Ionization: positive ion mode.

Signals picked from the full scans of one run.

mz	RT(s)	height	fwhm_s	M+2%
160.950	74	1.6e1	9	-
387.850	74	1.0e1	6	-
114.956	76	2.6e1	6	-
140.949	76	1.8e1	10	-
144.967	76	1.8e1	10	-
221.088	76	7.1e0	10	-
173.982	78	1.0e1	7	-
182.960	79	2.6e1	11	-
223.065	79	2.0e1	23	-
137.962	79	1.9e1	20	-
126.972	79	1.8e1	8	-
128.034	79	8.1e0	8	-
145.048	79	4.5e0	6	-
161.969	81	1.6e1	8	-
183.964	81	1.2e1	7	-
188.978	81	1.1e1	10	-
147.949	82	2.6e1	7	-
100.965	82	2.2e1	12	-
146.958	82	1.6e1	19	-
110.976	83	1.7e1	5	-
124.958	83	1.3e1	8	-
148.059	83	7.1e0	16	-
201.974	84	1.7e1	5	-
100.011	85	8.1e0	10	-
385.844	85	7.5e0	7	-
116.954	86	1.3e1	24	-
127.965	87	1.0e1	10	-
182.966	88	2.6e1	14	-
131.954	89	2.2e1	7	-
161.968	89	2.0e1	9	-
233.058	90	1.6e1	6	-
429.871	91	1.2e1	6	-
223.061	92	1.8e1	12	-
283.049	92	1.0e1	7	-
579.768	92	9.8e0	8	-
178.036	93	2.3e1	6	-
385.837	94	1.4e1	8	-
130.965	95	2.3e1	33	-
103.964	96	1.6e1	32	-
386.840	96	1.3e1	8	-
128.029	96	1.3e1	10	-
161.964	96	1.3e1	11	-
489.777	96	7.1e0	7	-
200.999	96	7.1e0	7	-
266.891	96	4.1e0	8	-
138.971	97	1.1e1	10	-
243.881	97	6.1e0	7	-
102.966	98	1.2e1	6	-
113.941	98	1.0e1	11	-
364.964	99	1.5e1	7	-
450.846	100	2.2e1	8	-
528.741	100	6.1e0	6	-
229.965	101	2.6e1	9	-
455.854	101	1.4e1	7	-
179.069	101	9.1e0	11	-
252.968	102	2.5e1	8	-
187.968	102	2.0e1	9	-
219.953	102	1.2e1	7	-
575.876	102	7.1e0	5	-
232.974	104	9.1e0	5	-
225.973	105	7.1e0	8	-
149.944	107	1.2e1	6	-
105.958	107	5.5e0	5	-
117.932	108	1.6e1	10	-
161.968	108	1.3e1	15	-
102.965	108	8.1e0	6	-
221.080	109	1.1e1	10	-
100.959	110	1.8e1	7	-
111.007	110	9.1e0	7	-
201.964	111	1.2e1	10	-
302.851	112	1.6e1	8	-
385.842	112	1.3e1	11	-
304.848	112	1.3e1	5	-
101.094	112	5.1e0	9	-
113.962	113	2.6e1	11	-
142.963	113	1.2e1	7	-
109.967	113	9.1e0	24	-
223.067	114	2.1e1	14	-
112.955	114	1.6e1	13	-
126.969	114	1.1e1	24	-
156.967	117	1.5e1	7	-
155.967	117	1.1e1	9	-
158.007	117	1.0e1	7	-
233.965	118	7.1e0	10	-
128.952	119	2.5e1	22	-
382.848	120	1.4e1	9	-
223.991	120	1.3e1	11	-
153.126	120	7.1e0	10	-
384.838	121	2.0e1	19	-
772.191	121	1.4e1	7	-
128.029	121	9.1e0	11	-
307.576	121	6.1e0	5	-
100.013	123	2.6e1	8	-
147.947	123	2.5e1	16	-
385.837	123	1.5e1	10	-
236.942	123	1.4e1	8	-
112.962	124	1.1e1	8	-
298.082	124	1.0e1	10	-
282.050	124	6.1e0	8	-
244.886	124	5.1e0	10	-
626.653	124	4.1e0	4	-
380.838	125	2.2e1	31	-
135.968	125	1.2e1	9	-
113.938	125	1.0e1	6	-
289.837	125	6.5e0	7	-
241.151	127	1.1e1	8	-
153.957	127	1.0e1	18	-
126.964	127	9.8e0	9	-
161.964	127	9.3e0	12	-
155.002	128	1.5e1	8	-
242.888	128	4.1e0	7	-
223.986	129	1.6e1	5	-
110.977	129	1.0e1	23	-
146.957	129	9.7e0	17	-
165.982	129	8.1e0	6	-
299.082	129	7.7e0	8	-
109.513	129	5.1e0	6	-
308.886	129	4.1e0	7	-
100.860	129	3.3e0	10	-
101.507	130	1.7e1	21	-
267.893	130	1.6e1	9	-
102.506	130	9.1e0	16	-
111.969	130	8.1e0	5	-
405.755	130	5.3e0	9	-
125.967	131	2.6e1	12	-
124.959	131	1.1e1	9	-
337.816	131	7.1e0	6	-
303.878	132	1.3e1	19	-
302.861	132	1.2e1	12	-
223.065	132	1.2e1	14	-
265.907	132	8.3e0	9	-
339.819	132	8.1e0	7	-
119.957	133	1.8e1	7	-
103.961	133	1.4e1	14	-
307.074	133	7.1e0	5	-
101.094	133	6.0e0	9	-
135.970	134	1.9e1	15	-
178.991	134	1.8e1	13	-
128.033	134	1.3e1	9	-
126.967	134	1.3e1	15	-
117.932	134	1.3e1	15	-
344.814	134	7.1e0	12	-
142.960	135	1.2e1	10	-
517.679	135	4.1e0	8	-
144.962	136	1.9e1	35	-
112.955	136	1.3e1	7	-
127.970	136	4.1e0	9	-
176.972	137	2.1e1	6	-
378.836	137	1.5e1	12	-
159.969	137	1.2e1	4	-
128.952	138	2.2e1	12	-
377.847	138	1.4e1	5	-
211.428	138	1.1e1	10	-
313.901	138	7.1e0	4	-
109.965	139	1.0e1	8	-
243.890	140	1.3e1	15	-
110.970	140	1.1e1	7	-
159.960	140	1.1e1	8	-
100.972	140	1.0e1	10	-
153.125	140	7.2e0	16	-
155.969	140	7.1e0	6	-
488.755	140	6.1e0	8	-
300.863	142	1.2e1	9	-
231.976	142	1.1e1	6	-
128.028	142	8.1e0	7	-
185.925	143	1.3e1	18	-
301.861	143	1.1e1	5	-
135.968	144	1.5e1	6	-
391.277	144	1.4e1	5	-
386.844	144	1.3e1	15	-
102.008	144	5.1e0	11	-
272.863	145	1.1e1	7	-
100.081	145	7.1e0	11	-
101.009	146	2.0e1	30	-
147.955	146	1.9e1	9	-
118.962	146	8.1e0	10	-
179.072	146	7.1e0	8	-
110.955	146	5.1e0	6	-
119.962	147	2.2e1	13	-
112.959	147	1.2e1	9	-
157.998	147	1.0e1	8	-
282.051	147	7.1e0	14	-
163.965	147	6.1e0	9	-
313.901	148	1.2e1	6	-
343.810	148	7.1e0	9	-
182.963	149	2.5e1	22	-
126.968	149	1.9e1	26	-
178.989	149	1.4e1	9	-
307.063	149	1.0e1	6	-
147.950	150	2.3e1	18	-
236.939	150	1.6e1	9	-
221.082	150	8.1e0	6	-
381.848	151	1.4e1	9	-
153.958	151	1.2e1	7	-
187.927	152	1.1e1	11	-
341.819	152	7.1e0	11	-
101.097	152	6.7e0	11	-
484.733	152	6.1e0	10	-
155.970	153	1.1e1	20	-
223.993	154	1.2e1	16	-
